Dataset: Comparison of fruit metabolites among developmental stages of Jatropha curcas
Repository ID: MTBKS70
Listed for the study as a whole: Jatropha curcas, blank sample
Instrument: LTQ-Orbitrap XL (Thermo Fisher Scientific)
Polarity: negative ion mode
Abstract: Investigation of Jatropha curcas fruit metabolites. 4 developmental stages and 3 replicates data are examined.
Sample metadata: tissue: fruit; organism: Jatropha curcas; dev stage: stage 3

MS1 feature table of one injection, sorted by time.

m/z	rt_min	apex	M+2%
725.547	54.21	7.1e4	-
199.086	54.39	7.8e4	-
244.145	54.42	6.6e4	-
1140.721	54.45	9.1e4	-
1066.703	54.48	3.9e5	-
551.235	54.66	6.8e4	-
993.691	54.69	1.5e5	-
1350.123	54.69	1.1e5	-
680.375	54.72	6.9e4	-
377.272	54.78	7.4e4	-
577.372	54.78	7.3e4	-
1037.816	54.84	7.0e4	-
1067.699	54.90	1.9e5	-
1068.657	54.90	1.3e5	-
994.683	54.96	8.9e4	-
199.089	55.05	7.4e4	-
706.574	55.05	6.6e4	-
780.563	55.15	1.3e5	-
993.679	55.18	2.2e5	-
1138.717	55.18	2.1e5	-
1349.122	55.18	1.5e5	-
1124.665	55.21	1.2e5	-
199.089	55.24	7.5e4	-
828.583	55.27	7.2e4	-
1358.168	55.45	1.4e5	-
1285.151	55.45	1.1e5	-
935.558	55.54	7.5e5	-
1011.574	55.57	1.0e5	-
199.091	55.60	7.8e4	-
1142.676	55.66	1.1e5	-
938.558	55.81	3.3e5	-
1422.139	55.81	1.1e5	-
1198.683	55.93	1.1e5	-
642.574	55.96	6.7e4	-
577.297	56.09	8.0e4	-
904.565	56.09	6.9e4	-
1199.686	56.12	9.6e4	-
826.587	56.21	1.6e5	-
1068.701	56.24	7.2e4	-
1424.142	56.24	7.2e4	-
